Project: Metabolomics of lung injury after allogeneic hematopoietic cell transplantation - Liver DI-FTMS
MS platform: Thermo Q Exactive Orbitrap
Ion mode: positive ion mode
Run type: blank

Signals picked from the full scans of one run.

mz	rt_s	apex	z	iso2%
566.463	361	4.0e5	-	-
832.241	361	4.0e5	-	-
1076.958	361	3.9e5	1	-
1276.353	361	3.9e5	1	71
652.500	361	3.8e5	-	-
719.649	361	3.8e5	-	-
606.588	361	3.8e5	-	-
415.254	361	3.7e5	-	-
221.154	361	3.6e5	-	-
430.265	361	3.5e5	-	-
436.327	361	3.4e5	-	-
828.792	361	3.4e5	-	-
228.232	361	3.4e5	-	-
291.195	361	3.4e5	-	-
657.593	361	3.3e5	-	-
394.289	361	3.3e5	-	-
574.380	361	3.3e5	-	-
758.222	361	3.3e5	-	-
692.406	361	3.2e5	-	-
618.406	361	3.2e5	-	-
561.451	361	3.2e5	-	-
542.514	361	3.2e5	-	-
668.275	361	3.2e5	-	-
981.277	361	3.1e5	-	-
505.425	361	3.1e5	-	-
300.253	361	3.1e5	-	-
442.301	361	3.0e5	-	-
684.203	361	3.0e5	-	-
591.473	361	2.8e5	-	-
612.483	361	2.8e5	-	-
498.415	361	2.8e5	-	-
958.457	361	2.8e5	-	-
632.254	361	2.8e5	-	-
606.370	361	2.8e5	-	-
321.050	361	2.7e5	-	-
916.410	361	2.6e5	-	-
311.294	361	2.5e5	-	-
963.906	361	2.5e5	-	-
254.248	361	2.5e5	-	-
406.353	361	2.4e5	-	-
238.144	361	2.4e5	-	-
279.159	361	2.4e5	-	-
496.304	361	2.4e5	-	-
1092.944	361	2.3e5	-	-
673.230	361	2.3e5	-	-
1353.369	361	2.3e5	-	-
517.462	361	2.2e5	-	-
411.222	361	2.2e5	-	-
528.251	361	2.0e5	-	-
1134.692	361	2.0e5	-	-
607.549	361	1.8e5	-	-
802.765	361	1.5e5	-	-
316.321	366	2.4e6	1	-
520.333	366	1.8e6	1	-
300.202	366	1.7e6	-	-
564.359	366	8.8e5	-	-
604.354	366	8.7e5	-	-
574.447	366	8.6e5	1	-
428.249	366	7.8e5	-	-
195.123	366	7.0e5	-	-
594.509	366	5.3e5	1	-
1464.890	366	4.9e5	1	49
582.458	366	4.6e5	-	-
251.128	366	4.5e5	-	-
470.296	366	4.4e5	-	-
391.284	366	4.3e5	-	-
774.733	366	4.2e5	-	-
610.184	366	4.0e5	-	-
660.629	366	3.9e5	-	-
228.269	366	3.6e5	-	-
217.122	366	3.3e5	-	-
1130.312	366	3.3e5	-	-
560.504	366	3.0e5	-	-
784.505	366	3.0e5	-	-
554.551	366	2.9e5	-	-
670.510	366	2.9e5	-	-
570.546	366	2.8e5	-	-
1056.293	366	2.8e5	-	-
490.397	366	2.8e5	-	-
966.447	366	2.7e5	-	-
217.159	366	2.5e5	-	-
353.076	366	2.4e5	-	-
1235.343	366	2.1e5	-	-
410.275	366	2.0e5	-	-
201.969	389	3.8e2	-	-
202.078	395	7.3e5	1	-
202.070	400	3.6e2	-	-
187.184	400	2.7e2	-	-
204.089	406	1.5e4	-	-
1234.661	406	1.0e3	-	-
189.070	412	5.0e3	-	-
187.192	412	3.0e2	-	-
202.068	412	2.9e2	-	-
202.078	418	7.3e5	-	-
204.093	418	9.9e3	-	-
201.065	418	4.4e2	-	-
202.076	424	4.1e3	1	-
200.062	424	1.5e3	-	-
203.089	436	2.7e2	-	-
198.046	436	2.6e2	-	-
203.081	442	1.3e5	-	-
1233.479	447	8.2e2	-	-
203.085	453	8.2e4	-	-
200.062	453	1.8e3	-	-
202.085	453	3.6e2	-	-
202.076	459	4.6e3	-	-
181.089	459	2.7e2	-	-
202.078	471	7.3e5	1	-
619.276	483	2.8e2	-	-
173.449	489	2.2e3	-	-
187.209	489	2.1e2	-	-
1232.177	494	1.9e3	-	-
1232.191	494	8.3e2	-	-
973.571	494	4.8e2	-	-
619.335	494	2.8e2	-	-
202.078	500	7.2e5	1	-
973.591	500	4.1e2	-	-
788.616	500	3.0e2	-	-
350.492	506	3.5e2	-	-
187.053	506	2.5e2	-	-
445.120	512	1.6e3	-	-
1231.634	518	2.1e3	-	-
1231.610	518	6.5e2	-	-
202.078	524	7.2e5	1	-
201.070	524	2.9e3	-	-
1231.566	524	5.0e2	-	-
229.076	524	2.3e2	-	-
204.093	530	9.9e3	-	-
1231.580	536	1.1e3	-	-
202.078	541	7.2e5	-	-
173.449	541	2.1e3	-	-
187.189	541	2.2e2	-	-
200.062	547	1.3e3	-	-
1231.295	547	1.1e3	-	-
1231.283	547	7.1e2	-	-
190.078	547	3.9e2	-	-
203.088	547	3.7e2	-	-
788.031	547	3.4e2	-	-
201.762	547	2.6e2	-	-
204.093	553	9.0e3	-	-
1231.245	553	1.3e3	-	-
972.877	553	2.9e2	-	-
203.081	565	1.3e5	1	-
201.969	565	4.5e2	-	-
202.103	577	2.3e2	-	-
181.089	577	2.2e2	-	-
202.078	588	7.2e5	-	-
203.085	588	8.2e4	-	-
200.062	588	1.5e3	-	-
173.449	594	2.8e3	-	-
619.331	600	2.9e2	-	-
235.169	606	9.0e2	-	-
371.101	606	5.1e2	-	-
203.085	612	8.3e4	-	-
